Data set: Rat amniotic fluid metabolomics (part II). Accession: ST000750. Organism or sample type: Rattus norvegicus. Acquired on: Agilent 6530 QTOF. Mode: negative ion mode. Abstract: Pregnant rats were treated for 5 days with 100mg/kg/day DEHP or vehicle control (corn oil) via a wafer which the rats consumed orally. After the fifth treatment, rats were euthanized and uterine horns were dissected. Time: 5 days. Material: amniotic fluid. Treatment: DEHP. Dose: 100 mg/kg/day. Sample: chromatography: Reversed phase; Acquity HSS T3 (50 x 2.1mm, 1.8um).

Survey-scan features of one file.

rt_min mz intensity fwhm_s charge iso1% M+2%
3.27 517.155 5.2e3 12 1 25 38
3.28 218.104 8.1e5 11 1 10 1
3.28 437.215 3.6e5 4 1 20 4
3.28 459.197 7.9e4 11 1 20 6
3.28 254.080 5.2e4 6 1 11 35
3.28 276.062 1.5e4 17 1 14 33
3.28 700.289 8.1e3 5 1 33 12
3.28 694.272 7.3e3 4 1 31 10
3.28 316.071 6.3e3 13 1 16 -
3.28 521.167 5.9e3 5 1 24 -
3.29 348.061 8.0e3 15 - - -
3.30 212.002 5.1e3 6 - - -
3.45 242.943 4.1e3 13 - - -
3.48 175.008 4.8e3 10 - - -
3.49 185.043 5.4e3 11 - - -
3.50 117.056 2.9e4 6 1 6 -
3.55 218.103 1.3e4 8 1 11 -
3.57 271.070 2.6e4 8 - - -
3.57 241.055 9.5e3 5 1 15 19
3.57 333.040 6.7e3 9 - - -
3.57 299.070 5.8e3 8 1 21 56
3.57 657.220 4.2e3 5 1 37 49
3.58 203.083 2.5e5 6 1 14 46
3.58 407.172 4.3e4 5 1 28 100
3.58 429.155 2.6e4 5 1 31 101
3.58 261.041 1.6e4 7 1 17 76
3.58 239.060 1.1e4 5 - - -
3.58 411.162 1.1e4 5 1 21 5
3.58 238.085 7.2e3 6 - - -
3.58 433.145 6.8e3 6 1 30 9
3.58 491.122 5.0e3 6 - - -
3.58 651.204 4.1e3 5 1 30 53
3.59 202.108 3.3e4 6 - - -
3.60 273.064 1.3e4 9 - - -
3.60 272.072 4.1e3 8 - - -
3.81 181.050 1.4e4 5 1 10 -
3.81 203.002 7.7e3 3 - - -
3.86 218.105 5.9e4 5 1 13 1
3.87 254.081 6.3e4 5 1 13 31
3.87 264.110 1.0e4 5 1 15 -
4.26 131.071 6.3e3 7 1 10 -
4.30 197.043 2.1e4 9 1 7 -
4.30 259.014 5.4e3 8 1 13 -
4.30 259.130 4.1e3 6 1 16 -
4.30 129.056 2.4e5 7 1 6 -
4.30 281.101 1.4e4 4 1 12 -
4.31 187.014 1.0e4 9 1 9 27
4.40 153.019 6.0e3 7 1 9 -
4.47 332.059 8.2e3 4 - - -
4.58 259.130 1.8e4 11 1 11 -
4.70 187.014 1.2e4 13 - - -
4.70 259.013 8.2e3 11 1 11 -
4.70 129.056 4.7e5 6 1 6 1
4.70 197.043 2.9e4 12 1 9 -
4.71 281.101 2.9e4 5 1 14 3
4.77 178.051 6.6e3 7 1 19 -
4.99 232.119 6.0e3 7 - - -
5.03 293.113 1.4e4 10 1 16 -
5.30 137.037 2.5e4 6 1 9 -
5.30 205.025 2.2e4 7 1 9 -
5.30 297.064 1.8e4 7 1 16 -
5.30 266.995 6.9e3 7 1 11 -
5.31 194.996 1.0e4 9 1 9 -
5.38 187.007 4.7e3 6 1 14 -
5.49 131.071 4.8e3 7 1 12 -
5.51 168.989 5.7e4 7 1 4 -
5.52 212.979 8.4e4 7 1 5 -
5.66 411.127 5.7e3 5 1 22 -
6.12 131.071 6.9e3 9 1 10 -
6.29 243.080 7.3e3 6 - - -
6.36 361.129 1.3e4 6 1 22 -
6.36 131.071 6.0e3 8 1 10 -
6.47 249.087 4.2e3 7 1 18 -
6.61 345.134 1.8e4 7 1 21 4
6.61 413.122 4.2e3 7 1 27 -
7.06 165.055 7.1e3 8 1 12 -
7.15 172.098 4.4e3 6 - - -
7.24 242.943 5.6e3 220 1 7 -
7.42 345.135 5.8e4 5 1 22 4
7.42 413.122 6.3e3 5 1 20 -
7.42 140.986 4.3e3 294 - - -
7.48 165.032 5.6e3 8 1 18 -
7.61 174.956 1.9e4 227 - - -
7.66 145.043 7.1e3 5 - - -
7.67 374.221 4.6e3 10 1 21 41
7.72 206.082 5.5e3 6 - - -
7.88 112.986 2.1e4 292 - - -
7.91 196.024 5.2e3 7 - - -
8.08 164.928 4.5e3 224 - - -
8.16 201.022 3.6e4 22 1 10 6
8.20 137.024 2.2e4 11 1 10 -
8.22 201.111 4.6e3 4 - - -
8.37 119.036 2.6e4 3 1 6 -
8.47 481.109 9.6e3 4 1 24 5
8.48 843.216 5.1e3 8 - - -
8.49 413.122 5.6e4 9 1 22 4
8.49 475.092 1.5e4 9 - - -
8.51 775.228 1.0e4 7 1 49 14
8.52 816.141 5.9e3 4 1 48 74
8.52 345.135 1.4e6 6 1 21 3
8.52 691.278 1.4e6 4 1 44 11
8.52 713.260 2.0e5 5 1 40 10
8.52 381.111 1.1e5 7 1 20 33
8.52 239.144 6.1e3 6 1 20 -
8.52 391.140 4.9e3 6 1 25 6
8.54 955.974 6.9e3 7 1 26 36
8.56 781.242 7.5e3 8 - - -
8.57 403.093 1.3e4 10 - - -
8.57 405.091 5.0e3 10 1 23 -
8.58 543.081 5.1e3 6 - - -
8.59 471.079 4.0e3 6 1 25 32
8.93 347.150 1.7e5 5 1 21 3
8.93 415.139 2.1e4 6 1 24 5
8.93 383.126 1.7e4 5 1 21 39
8.93 695.307 8.3e3 4 1 40 12
8.93 405.109 6.1e3 5 1 23 35
8.93 483.125 5.9e3 5 1 24 -
8.93 477.107 5.6e3 5 1 23 7
8.94 415.137 2.1e4 7 1 25 5
9.05 119.036 2.7e4 2 1 8 -
9.05 966.001 2.7e4 4 1 21 4
9.05 955.973 8.1e3 8 1 21 37
9.27 297.098 1.2e4 6 1 16 -
9.94 483.177 5.1e3 7 1 20 62
10.00 487.305 7.8e3 5 1 27 34
10.78 187.097 1.2e4 5 1 13 -
11.72 253.051 8.4e3 5 1 18 -
11.91 359.125 5.5e3 5 1 18 -
12.34 966.001 2.1e4 3 1 21 4
12.34 955.970 8.1e3 3 1 24 34
14.55 421.187 1.3e5 5 1 23 5
14.55 411.158 8.8e4 6 1 22 32
14.55 293.139 4.1e3 5 - - -
14.55 251.092 5.5e3 6 - - -
14.70 291.124 4.1e3 5 1 21 -
14.93 253.144 1.0e4 12 1 19 -
15.08 345.170 4.8e3 5 1 28 -
15.12 221.118 7.0e3 6 1 14 -
15.15 140.986 4.5e3 656 - - -
15.18 193.087 6.2e3 9 1 15 -
15.39 251.093 4.2e3 13 1 24 -
15.46 293.139 6.9e3 5 1 20 -
15.47 391.213 4.5e3 5 1 25 -
15.81 159.102 3.6e4 5 1 9 1
15.81 307.118 2.1e4 5 1 17 4
15.81 329.101 5.4e3 5 1 19 -
15.87 242.176 2.5e4 5 1 17 -
16.17 294.184 1.2e4 7 1 16 33
16.19 272.186 8.8e3 6 1 18 -
17.22 966.001 8.0e4 2 1 21 3
17.22 119.036 2.7e4 2 1 7 -
17.22 982.994 5.0e3 3 - - -
17.23 955.971 1.8e4 2 1 19 36
17.33 309.170 1.4e4 5 1 22 -
17.43 293.176 1.9e4 5 1 18 -
17.66 349.238 1.3e4 5 1 24 5
17.70 293.176 1.6e4 5 1 19 -
17.90 541.339 1.1e4 5 1 34 9
17.91 531.309 5.3e3 5 1 35 42
17.99 119.036 1.1e5 2 1 6 -
17.99 966.001 6.8e4 2 1 19 3
17.99 955.971 3.1e4 2 1 20 34
17.99 982.989 2.0e4 2 - - -
18.08 119.036 4.4e4 2 1 7 -
18.08 982.992 6.2e3 2 - - -
18.24 541.339 4.7e3 5 1 40 9
18.31 660.167 8.3e3 6 1 43 12
18.47 267.114 9.0e3 9 1 18 -
18.54 514.285 4.9e3 12 1 34 12
18.64 541.339 4.5e3 5 1 33 9
18.86 349.238 1.2e4 5 1 23 -
18.95 541.338 2.4e4 5 1 32 8
18.95 531.309 1.0e4 5 1 31 36
19.17 966.001 3.2e4 2 1 21 3
19.18 119.036 6.1e4 2 1 7 -
19.18 982.990 1.4e4 2 - - -
19.18 955.972 1.3e4 2 1 19 34
19.56 525.344 9.0e4 4 1 31 7
19.56 515.315 3.0e4 5 1 31 36
19.72 233.154 1.0e4 5 1 19 -
19.84 277.181 1.2e4 5 1 23 4
19.90 525.345 5.7e5 5 1 32 6
19.90 515.316 1.2e5 5 1 31 37
19.90 995.661 2.9e4 4 1 64 52
19.91 119.036 6.2e4 2 1 6 -
19.91 966.001 4.4e4 2 1 20 -
19.91 955.971 1.3e4 2 1 22 32
19.91 982.991 6.2e3 2 1 25 -
20.04 119.036 6.0e4 3 1 7 -
20.04 955.971 1.0e4 4 1 20 37
20.04 982.990 8.8e3 3 1 23 4
20.08 375.181 1.1e4 5 1 28 6
20.85 164.927 5.5e3 831 - - -
20.97 174.956 2.3e4 831 - - -
21.12 250.145 4.0e3 4 - - -
21.37 271.227 1.2e4 5 1 21 -
21.41 265.148 2.1e4 22 - - -
21.58 512.300 1.5e4 4 1 25 -
21.62 271.227 8.2e3 4 1 15 -
21.69 119.036 4.6e4 2 1 7 -
